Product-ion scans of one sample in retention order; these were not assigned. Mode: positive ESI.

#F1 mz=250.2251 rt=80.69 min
peak_mz <- c(111.0719, 125.1288, 138.1001, 139.1460, 140.1835, 152.1415, 153.1475, 164.1531, 166.0085, 178.1110, 179.0983, 179.9656, 189.0730, 190.0877, 191.1879, 192.1418, 193.1519, 193.9099, 204.7666, 208.2101, 214.1972, 232.2488, 233.0933, 233.7445)
I <- c(24, 17, 999, 16, 154, 37, 419, 27, 11, 571, 337, 24, 25, 382, 56, 54, 501, 36, 19, 44, 23, 121, 173, 20)

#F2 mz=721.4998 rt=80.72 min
peak_mz <- c(183.9631, 185.0344, 313.1495, 336.2758, 337.2029, 349.2820, 415.2029, 461.4938, 465.3440, 477.3364, 483.3746, 484.4791, 491.3645, 497.2032, 517.2705, 533.3665, 537.5818, 539.5591, 575.5352, 580.7087, 591.5704, 597.5628, 606.1782, 627.4061, 633.5699, 637.2514, 647.4822, 658.7401, 661.5806, 663.5375, 665.4286, 677.8085, 685.6797, 703.5413, 704.2860, 721.5023)
I <- c(999, 140, 47, 66, 45, 74, 41, 45, 71, 40, 53, 42, 107, 43, 91, 65, 189, 47, 59, 226, 73, 116, 63, 42, 54, 49, 55, 52, 352, 216, 54, 49, 52, 496, 51, 420)

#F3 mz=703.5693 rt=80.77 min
peak_mz <- c(184.0007, 339.2648, 340.3177, 364.2554, 365.2165, 391.3523, 562.4985, 605.5099, 606.6416, 643.4379, 645.4077, 685.6364, 686.5558, 703.5668)
I <- c(999, 36, 37, 164, 132, 11, 11, 18, 12, 11, 16, 224, 33, 52)

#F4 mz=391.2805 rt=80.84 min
peak_mz <- c(71.0833, 113.0274, 149.0036, 166.9622, 177.0530, 195.2354, 251.0225, 259.7907, 261.0432, 279.1125, 279.7529, 289.2403, 294.2903, 331.2166, 332.1961, 333.2758, 334.3307, 355.2954, 373.2438, 374.2053)
I <- c(128, 336, 999, 146, 11, 14, 13, 17, 221, 945, 58, 10, 42, 24, 20, 21, 20, 13, 120, 53)

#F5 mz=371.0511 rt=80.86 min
peak_mz <- c(101.0560, 111.0311, 128.9656, 147.0678, 161.1370, 194.9683, 197.1511, 203.1141, 205.0710, 222.9721, 237.1800, 239.1749, 241.1276, 244.1434, 252.9821, 255.0504, 259.0794, 268.1968, 268.9328, 271.2361, 283.0817, 294.9949, 296.0292, 297.2136, 311.1155, 312.1183, 313.1564, 315.1789, 327.1967, 328.9102, 329.8188, 335.1284, 352.4255, 353.1685, 354.1148, 355.0895)
I <- c(22, 28, 134, 145, 26, 270, 26, 68, 27, 36, 39, 23, 109, 32, 26, 28, 390, 89, 39, 26, 40, 130, 34, 33, 110, 28, 40, 23, 27, 999, 30, 29, 137, 428, 112, 413)

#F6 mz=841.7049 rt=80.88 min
peak_mz <- c(184.0015, 185.0416, 207.9574, 345.1802, 390.0721, 447.2655, 487.2970, 495.4133, 503.3724, 509.3501, 553.1548, 567.5652, 624.5212, 627.7949, 636.6769, 655.5640, 656.6655, 657.6389, 658.6752, 754.9979, 756.5732, 757.5913, 765.1671, 766.2740, 768.1165, 781.6389, 782.6635, 783.6086, 784.8805, 785.8207, 794.7024, 798.8485, 805.7638, 814.0195, 823.8306, 824.7009)
I <- c(999, 35, 21, 19, 19, 24, 17, 17, 42, 24, 20, 22, 24, 20, 17, 37, 55, 45, 150, 35, 686, 51, 25, 27, 33, 190, 932, 118, 27, 19, 46, 29, 34, 21, 378, 116)

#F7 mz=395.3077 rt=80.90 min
peak_mz <- c(123.0975, 137.1450, 152.1665, 169.1162, 179.1258, 193.1376, 207.1892, 209.1898, 221.1814, 237.1256, 255.2196, 264.2206, 265.1701, 267.2252, 281.2525, 282.9924, 297.2473, 307.2760, 308.3167, 313.2253, 322.2940, 323.2857, 333.2955, 334.1484, 335.2183, 336.1719, 337.2249, 342.3383, 349.1938, 351.6515, 352.6595, 359.3232, 367.3787, 377.2490, 378.2464, 379.2668)
I <- c(110, 49, 41, 43, 45, 98, 44, 44, 67, 44, 62, 56, 65, 44, 52, 97, 68, 99, 42, 41, 45, 45, 113, 44, 284, 51, 125, 43, 66, 73, 56, 160, 73, 999, 305, 50)

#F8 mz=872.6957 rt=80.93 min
peak_mz <- c(184.0074, 185.0503, 186.0660, 210.2254, 269.3105, 287.3414, 313.3165, 486.1151, 501.3199, 506.2668, 523.3232, 549.5324, 550.4035, 551.5927, 552.6450, 573.5742, 575.5764, 577.5750, 590.8521, 599.4889, 600.2738, 601.5707, 608.4767, 627.5982, 687.7231, 731.6747, 743.6903, 812.6335, 813.4677, 814.7405, 829.6670, 837.8444, 841.5458, 855.0341, 855.7601, 856.6912)
I <- c(529, 43, 25, 18, 13, 14, 40, 13, 12, 17, 12, 20, 16, 267, 14, 132, 402, 162, 17, 520, 21, 107, 17, 40, 18, 42, 15, 28, 34, 22, 14, 63, 12, 143, 999, 32)

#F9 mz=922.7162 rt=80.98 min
peak_mz <- c(293.1682, 295.1377, 311.1570, 313.2264, 339.3579, 537.5271, 575.4625, 576.5879, 577.5065, 578.4591, 595.5659, 599.5692, 600.9380, 601.6439, 603.5425, 621.4806, 623.4525, 625.5240, 627.5815, 631.6215, 648.7775, 649.5140, 667.7999, 677.7714, 685.4624, 686.6028, 784.5477, 804.6738, 837.6868, 838.4008, 863.6449, 864.8040, 887.9445, 904.6815, 905.7642, 906.5050)
I <- c(20, 16, 60, 51, 22, 16, 159, 90, 999, 21, 23, 33, 19, 172, 81, 28, 193, 210, 33, 19, 28, 292, 16, 17, 22, 33, 14, 15, 403, 22, 41, 19, 55, 98, 720, 23)

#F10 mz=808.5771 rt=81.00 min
peak_mz <- c(183.9929, 186.1695, 390.3670, 392.1943, 417.4232, 440.4116, 478.4115, 487.4246, 493.2859, 509.3868, 514.3982, 537.5648, 542.6304, 549.5597, 610.3193, 623.5534, 625.5870, 626.6455, 651.5802, 667.5209, 668.3804, 683.6455, 684.6587, 685.6553, 718.4139, 732.5516, 735.4208, 737.6184, 749.5131, 750.5471, 764.1128, 772.6029, 779.0243, 789.7261, 790.6294, 791.5035)
I <- c(789, 18, 22, 46, 51, 22, 30, 18, 19, 19, 23, 72, 27, 39, 17, 17, 131, 60, 18, 64, 19, 33, 151, 52, 19, 22, 24, 20, 999, 935, 31, 20, 33, 22, 135, 66)

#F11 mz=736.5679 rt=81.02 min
peak_mz <- c(124.9989, 184.0719, 185.0755, 186.0761)
I <- c(16, 999, 254, 119)

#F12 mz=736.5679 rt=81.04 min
peak_mz <- c(183.9741, 184.9975, 185.9409, 364.2960, 376.3301, 382.2788, 438.5056, 439.4809, 451.4463, 473.3934, 479.3442, 480.3186, 493.3789, 496.4116, 498.4338, 519.5158, 523.5850, 551.6594, 552.4745, 577.3633, 595.4949, 603.3856, 607.4143, 643.2819, 662.4371, 663.5404, 676.4783, 677.1935, 678.5745, 700.5381, 701.6553, 705.5251, 706.9491, 718.5876, 719.6005, 736.5580)
I <- c(999, 268, 115, 12, 13, 10, 12, 20, 10, 11, 19, 17, 15, 13, 24, 25, 14, 14, 27, 12, 35, 11, 10, 11, 11, 66, 39, 14, 52, 19, 47, 10, 12, 150, 39, 190)

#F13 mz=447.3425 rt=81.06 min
peak_mz <- c(85.0948, 141.0549, 148.9868, 289.0592, 307.1315, 307.9596, 429.4455, 430.8572)
I <- c(169, 702, 57, 999, 250, 11, 14, 41)

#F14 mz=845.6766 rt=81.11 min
peak_mz <- c(184.0016, 184.9778, 186.0744, 523.6631, 524.5602, 545.5358, 546.6389, 547.4998, 572.5914, 576.6254, 589.4727, 600.4528, 607.5802, 660.6945, 690.6786, 704.6958, 785.7715, 786.6102, 787.8282, 809.8318, 827.1194, 827.7507, 828.8325)
I <- c(999, 176, 19, 13, 16, 11, 12, 12, 16, 12, 15, 14, 12, 18, 12, 31, 13, 34, 11, 14, 14, 129, 56)

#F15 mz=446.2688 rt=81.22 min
peak_mz <- c(140.0538, 211.1396, 236.9263, 252.1088, 288.2961, 293.1432, 298.2142, 308.2387, 312.2480, 314.2939, 315.0057, 325.2334, 334.2556, 342.0034, 347.1622, 348.4310, 349.2026, 353.4150, 359.1382, 361.0475, 365.2339, 371.1350, 377.3199, 386.3240, 388.1726, 388.9560, 398.1584, 404.2943, 411.3381, 412.3306, 416.4906, 428.1847, 429.3833, 430.0676, 430.7997, 431.8058)
I <- c(30, 31, 29, 39, 34, 42, 28, 57, 56, 65, 56, 31, 30, 102, 33, 41, 43, 34, 59, 40, 34, 36, 47, 120, 61, 31, 36, 100, 42, 43, 51, 701, 818, 999, 94, 53)

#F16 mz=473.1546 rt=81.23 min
peak_mz <- c(103.0745, 116.9671, 134.9781, 167.1514, 173.1972, 195.0344, 204.9399, 209.0772, 219.7711, 228.2382, 237.0809, 305.0926, 325.1588, 333.1572, 361.1531, 417.2156, 466.1528)
I <- c(89, 170, 27, 16, 12, 999, 14, 18, 16, 11, 338, 25, 13, 13, 125, 234, 13)

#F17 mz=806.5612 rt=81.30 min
peak_mz <- c(183.9840, 376.8416, 390.3740, 392.2590, 397.1907, 418.4616, 507.6682, 521.3776, 535.6445, 546.6855, 549.6239, 551.5177, 562.2665, 568.5185, 575.6404, 601.5763, 607.5478, 615.6085, 623.5628, 624.6528, 632.6523, 651.6255, 665.5848, 676.6737, 682.6725, 683.6274, 688.5692, 719.8064, 746.5719, 747.5166, 748.5131, 763.6193, 770.6504, 774.5847, 788.5979, 789.7396)
I <- c(999, 21, 76, 70, 23, 21, 32, 20, 35, 23, 23, 20, 21, 20, 21, 31, 34, 38, 136, 24, 21, 42, 200, 25, 775, 148, 21, 24, 72, 753, 808, 65, 23, 43, 286, 79)

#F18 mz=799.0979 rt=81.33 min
peak_mz <- c(184.0581, 399.2983, 414.3566, 421.3751, 429.0960, 487.3941, 519.4078, 524.6417, 525.5844, 541.4308, 543.3772, 592.8424, 599.7679, 611.3142, 614.6805, 615.6922, 643.5542, 655.6267, 656.7135, 657.5642, 658.6018, 682.5582, 700.5605, 723.4739, 738.2854, 739.5795, 740.6240, 741.4865, 755.4951, 756.6396, 763.6528, 764.5558, 765.4780, 780.5934, 781.6782, 782.6768)
I <- c(645, 66, 61, 54, 63, 53, 55, 56, 188, 60, 52, 53, 65, 47, 60, 63, 65, 94, 48, 999, 372, 54, 64, 57, 84, 574, 426, 402, 744, 271, 69, 50, 50, 276, 938, 63)

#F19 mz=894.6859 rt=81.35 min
peak_mz <- c(183.9600, 523.6042, 526.1820, 547.6055, 549.5887, 565.5481, 573.5489, 574.4799, 575.5598, 579.6697, 580.4573, 595.5566, 597.4468, 599.5917, 603.6068, 607.6279, 608.6106, 621.5282, 623.4678, 635.7290, 692.6943, 708.6100, 709.5681, 711.8241, 753.8005, 755.3214, 763.6378, 809.6573, 810.6190, 834.6538, 835.7001, 836.7274, 842.1326, 859.6952, 876.8230, 877.7784)
I <- c(449, 32, 23, 27, 375, 30, 117, 23, 111, 39, 38, 64, 141, 65, 29, 48, 25, 150, 52, 25, 21, 36, 75, 118, 31, 21, 22, 150, 25, 95, 999, 126, 28, 33, 146, 438)

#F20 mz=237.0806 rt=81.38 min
peak_mz <- c(107.9824, 116.9673, 117.9704, 134.8379, 134.9777, 178.1219, 195.0346, 196.0378, 230.0349)
I <- c(19, 653, 270, 21, 28, 54, 465, 999, 18)

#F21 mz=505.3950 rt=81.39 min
peak_mz <- c(197.1480, 223.1114, 263.2185, 283.1560, 311.2565, 321.2326, 332.0527, 349.1452, 353.1867, 354.0772, 359.4281, 361.2896, 364.4051, 375.1932, 389.0741, 401.3233, 409.3133, 415.8179, 417.2514, 421.2392, 427.3808, 430.1911, 444.5286, 445.3490, 446.5343, 447.2820, 448.3185, 450.3779, 461.4458, 463.1730, 469.4650, 470.2343, 477.3949, 487.3743, 488.4102, 489.2405)
I <- c(56, 53, 65, 69, 47, 55, 68, 54, 89, 51, 42, 58, 152, 49, 51, 44, 76, 57, 81, 44, 56, 55, 52, 215, 69, 153, 67, 72, 51, 77, 154, 50, 44, 999, 580, 76)

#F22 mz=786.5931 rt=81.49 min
peak_mz <- c(183.9919, 185.0338, 522.2996, 524.4652, 645.5216, 646.4960, 647.5957, 725.7052, 726.6393, 727.5912, 728.5884, 742.2463, 743.4484, 744.4261, 767.9305, 768.7245, 769.5973)
I <- c(999, 31, 11, 21, 68, 29, 11, 11, 28, 64, 57, 11, 114, 34, 29, 145, 21)

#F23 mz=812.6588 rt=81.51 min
peak_mz <- c(183.9659, 184.8972, 186.0230, 506.4138, 524.4202, 552.6089, 553.5508, 566.6982, 618.1512, 619.0288, 627.6419, 629.5498, 649.6282, 671.5532, 672.6304, 676.6982, 727.7977, 728.5844, 735.6606, 752.6682, 753.6007, 754.5435, 755.4626, 756.7267, 769.4700, 770.4670, 776.8481, 777.6278, 794.6213, 795.4545)
I <- c(999, 107, 25, 15, 17, 13, 14, 10, 31, 15, 89, 44, 24, 206, 21, 11, 28, 57, 11, 91, 317, 98, 13, 12, 38, 30, 12, 22, 273, 35)

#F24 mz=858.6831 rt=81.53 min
peak_mz <- c(183.9744, 196.1120, 305.8713, 371.0744, 403.1132, 503.1199, 513.5510, 522.5261, 554.0557, 563.7435, 575.3485, 594.4893, 602.3873, 649.4449, 664.5536, 668.6072, 675.6174, 688.4790, 689.8469, 717.7515, 733.7125, 734.5806, 735.6484, 760.7605, 782.7305, 784.4008, 794.4771, 799.5107, 800.5394, 801.4340, 812.8389, 815.9738, 824.1400, 840.5172, 841.4668, 842.1628)
I <- c(999, 110, 25, 22, 22, 25, 30, 26, 26, 30, 33, 28, 59, 22, 32, 55, 92, 23, 58, 343, 39, 45, 23, 36, 22, 41, 22, 619, 85, 34, 32, 25, 47, 280, 81, 36)

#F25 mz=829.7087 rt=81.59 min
peak_mz <- c(184.0057, 185.0041, 323.1965, 419.2644, 481.7238, 551.5708, 565.6124, 569.3838, 573.5020, 646.5803, 688.6517, 741.7695, 752.7517, 767.6488, 769.4371, 770.5396, 771.6145, 772.6608, 773.8137, 785.7229, 786.6516, 800.1606, 811.8057, 812.7367)
I <- c(999, 19, 12, 10, 13, 14, 11, 12, 27, 25, 76, 18, 15, 10, 61, 106, 76, 13, 11, 12, 18, 20, 410, 31)

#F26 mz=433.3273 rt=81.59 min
peak_mz <- c(98.1349, 98.9835, 100.1114, 149.0221, 166.0618, 201.8430, 208.9514, 210.9480, 212.9454, 245.1049, 255.9469, 260.9718, 271.7824, 320.9164, 322.9115, 334.3455)
I <- c(12, 999, 15, 314, 15, 12, 221, 329, 31, 14, 11, 11, 12, 67, 35, 12)

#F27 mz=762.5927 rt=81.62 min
peak_mz <- c(183.9809, 184.9225, 186.0389, 283.1383, 431.1566, 524.4675, 607.3347, 613.6147, 621.4925, 622.6185, 639.7016, 663.4172, 674.7344, 686.5521, 704.6060, 718.6449, 719.5125, 726.8779, 744.6290, 745.5562)
I <- c(999, 105, 41, 12, 12, 15, 36, 10, 130, 21, 12, 488, 10, 12, 18, 17, 64, 13, 78, 26)

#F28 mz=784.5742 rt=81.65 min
peak_mz <- c(183.9574, 184.9768, 186.1256, 327.7295, 390.3174, 394.2902, 497.3875, 511.3307, 524.5291, 525.5358, 549.1323, 576.9248, 579.5655, 590.2133, 591.1658, 599.5757, 601.5795, 602.6697, 604.6816, 610.0135, 641.5917, 643.5877, 660.9099, 666.8904, 672.5081, 697.4724, 710.3728, 724.1189, 725.4829, 726.5194, 727.3688, 740.6138, 748.5314, 749.8284, 766.5795, 767.6102)
I <- c(999, 77, 24, 17, 15, 17, 18, 62, 27, 14, 15, 13, 40, 28, 39, 17, 140, 18, 14, 13, 16, 131, 23, 14, 19, 20, 35, 46, 791, 157, 27, 56, 16, 17, 181, 90)

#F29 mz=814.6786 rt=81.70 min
peak_mz <- c(184.0202, 184.9771, 186.0009, 629.5892, 673.5851, 674.6865, 729.5398, 754.5819, 755.5724, 756.6156, 771.5579, 772.5751, 796.1051, 796.8135, 797.6821)
I <- c(999, 160, 10, 26, 84, 14, 22, 22, 24, 35, 63, 11, 37, 190, 17)

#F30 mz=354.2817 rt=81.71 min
peak_mz <- c(103.0219, 175.0070, 294.1578, 336.3478, 337.1998)
I <- c(999, 616, 10, 59, 293)

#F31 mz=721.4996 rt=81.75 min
peak_mz <- c(184.0088, 184.9438, 307.3768, 451.3229, 455.5296, 475.0478, 497.4252, 499.3093, 509.6042, 517.5091, 537.4546, 549.5810, 552.4616, 559.3116, 575.5051, 579.6330, 580.5749, 587.4031, 591.5917, 592.3571, 597.6522, 619.5868, 623.4995, 631.3250, 643.6250, 644.7926, 645.6843, 647.3788, 661.4103, 663.5864, 664.4287, 678.4932, 685.5254, 703.5265, 704.6475, 712.0367)
I <- c(999, 165, 40, 38, 45, 43, 96, 52, 46, 37, 82, 62, 114, 37, 60, 52, 52, 36, 63, 36, 198, 48, 117, 73, 39, 39, 54, 56, 220, 216, 46, 63, 89, 424, 194, 39)

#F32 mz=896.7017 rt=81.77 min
peak_mz <- c(184.0363, 185.0400, 227.0725, 287.3068, 295.2369, 311.2474, 313.2698, 528.4725, 547.6019, 549.4985, 550.6117, 551.4944, 552.2046, 574.6163, 575.4906, 576.4756, 577.4985, 597.5405, 599.4833, 601.4946, 603.4977, 623.5220, 624.5137, 625.6315, 711.6416, 713.6713, 808.6956, 811.6437, 820.2589, 836.9890, 837.7041, 838.5872, 853.7771, 861.8262, 878.1843, 879.6506)
I <- c(550, 36, 19, 23, 18, 70, 17, 23, 18, 95, 44, 876, 29, 27, 318, 17, 218, 79, 281, 77, 30, 431, 20, 37, 81, 39, 18, 103, 33, 25, 143, 107, 19, 60, 35, 999)

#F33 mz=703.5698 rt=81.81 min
peak_mz <- c(183.9953, 339.2412, 340.2407, 364.2607, 365.2326, 390.3365, 391.2358, 573.2720, 605.4907, 606.6116, 615.5739, 629.4602, 643.3412, 644.5543, 645.5082, 667.5211, 684.9200, 685.6419, 686.5560)
I <- c(999, 59, 39, 162, 193, 23, 13, 13, 24, 19, 12, 22, 27, 16, 11, 19, 25, 262, 53)

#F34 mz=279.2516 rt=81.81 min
peak_mz <- c(95.0848, 98.0957, 109.1000, 110.0957, 113.1066, 123.1164, 124.1113, 125.1063, 127.1222, 138.1268, 139.1220, 141.1378, 149.0223, 149.0936, 150.1267, 153.1375, 164.1421, 165.1373, 167.1531, 178.1578, 179.1528, 184.0694, 190.1575, 193.1692, 196.1794, 205.1692, 207.1840, 219.1839, 220.1787, 221.1997, 222.1949, 236.2103, 261.1632, 261.2173, 262.2261, 279.2545)
I <- c(24, 101, 22, 83, 58, 19, 845, 22, 45, 392, 299, 60, 102, 17, 375, 284, 999, 79, 89, 72, 146, 16, 77, 41, 66, 23, 563, 26, 19, 84, 581, 775, 24, 18, 207, 879)

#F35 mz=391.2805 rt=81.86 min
peak_mz <- c(113.0823, 148.9222, 166.9267, 233.1326, 236.1252, 247.1514, 259.2474, 260.9249, 279.0786, 280.0370, 289.1819, 331.2443, 332.2004, 333.1700, 334.3764, 345.2620, 348.3187, 350.1815, 355.3116, 356.1660, 359.1409, 373.2701, 374.3929, 375.3034, 381.3748)
I <- c(302, 971, 202, 17, 16, 12, 14, 233, 999, 18, 15, 40, 14, 23, 12, 16, 12, 11, 10, 11, 11, 156, 28, 11, 13)

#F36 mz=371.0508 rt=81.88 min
peak_mz <- c(106.1411, 111.1178, 129.0002, 147.0374, 163.2008, 194.9671, 203.2047, 209.0219, 223.1036, 237.1128, 239.1656, 241.0458, 244.2634, 254.2285, 259.1150, 267.0855, 272.1713, 283.1228, 286.9005, 291.2647, 294.9953, 296.1853, 297.1949, 309.2648, 311.1398, 312.2310, 313.2238, 314.1973, 328.1180, 328.9648, 329.9787, 335.2270, 352.2157, 353.1461, 354.1761, 355.0865)
I <- c(22, 26, 76, 118, 32, 252, 28, 21, 23, 26, 22, 126, 34, 27, 378, 24, 35, 27, 38, 25, 140, 31, 33, 26, 130, 26, 68, 22, 22, 999, 48, 33, 59, 531, 88, 464)

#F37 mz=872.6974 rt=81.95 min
peak_mz <- c(184.0016, 185.0063, 186.0658, 210.1757, 287.1853, 313.2880, 549.5083, 551.5658, 552.3660, 553.3546, 571.8228, 573.4816, 575.4766, 577.5233, 599.4854, 600.4671, 601.5635, 608.6216, 610.5984, 615.6398, 627.5756, 675.8129, 687.7200, 731.6572, 754.6760, 757.5867, 759.8074, 784.8285, 812.5951, 813.6545, 828.5366, 836.6593, 837.8035, 854.8180, 855.7500, 856.6235)
I <- c(763, 134, 17, 63, 30, 24, 28, 342, 19, 21, 14, 221, 429, 82, 609, 18, 99, 15, 16, 27, 51, 17, 67, 40, 16, 19, 21, 16, 48, 16, 17, 14, 93, 128, 999, 62)

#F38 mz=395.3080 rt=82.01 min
peak_mz <- c(97.0980, 109.0831, 125.0425, 137.1335, 139.0884, 149.0363, 151.0723, 165.1007, 169.1416, 197.0593, 205.1139, 221.1405, 253.1120, 263.2451, 277.3302, 279.2104, 280.9209, 283.1715, 293.2220, 295.0727, 298.1817, 307.3699, 310.1917, 313.2775, 321.3154, 323.1559, 335.0873, 336.1416, 337.2651, 349.3690, 352.3476, 359.3230, 360.3551, 377.2860, 378.1906, 395.3114)
I <- c(46, 37, 44, 70, 36, 35, 48, 56, 34, 93, 39, 34, 47, 47, 44, 35, 65, 100, 44, 43, 41, 38, 35, 37, 48, 61, 310, 97, 128, 110, 47, 129, 39, 999, 358, 179)

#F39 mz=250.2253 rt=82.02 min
peak_mz <- c(111.1122, 126.1469, 136.1215, 138.0580, 140.1407, 140.9655, 153.0886, 153.9911, 177.1919, 178.1042, 179.1099, 187.9808, 190.0950, 191.0375, 192.1231, 193.1353, 194.1163, 204.0903, 206.1017, 208.1885, 215.0003, 218.2115, 222.1818, 232.0892, 233.2256)
I <- c(21, 11, 15, 999, 166, 13, 307, 19, 10, 585, 350, 16, 321, 18, 43, 526, 15, 17, 12, 40, 13, 11, 22, 139, 188)

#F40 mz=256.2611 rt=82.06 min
peak_mz <- c(113.1432, 122.0064, 126.1338, 128.0787, 135.1235, 140.0420, 142.1713, 143.0951, 146.1721, 152.0667, 153.1129, 154.0754, 156.1012, 165.1616, 168.0670, 170.0555, 171.0820, 177.1415, 180.1101, 181.1874, 182.2184, 183.0669, 187.1672, 196.1176, 198.1741, 199.9951, 201.1465, 213.2541, 214.2221, 220.2474, 221.2022, 224.0835, 226.1463, 228.1233, 238.0933, 239.1805)
I <- c(32, 30, 28, 267, 27, 77, 81, 26, 52, 71, 140, 36, 123, 50, 26, 37, 32, 36, 66, 61, 85, 79, 62, 793, 288, 29, 34, 52, 43, 32, 195, 62, 42, 59, 999, 400)

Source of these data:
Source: Mus musculus
Material: lung
Strain: C57BL/6J
Method: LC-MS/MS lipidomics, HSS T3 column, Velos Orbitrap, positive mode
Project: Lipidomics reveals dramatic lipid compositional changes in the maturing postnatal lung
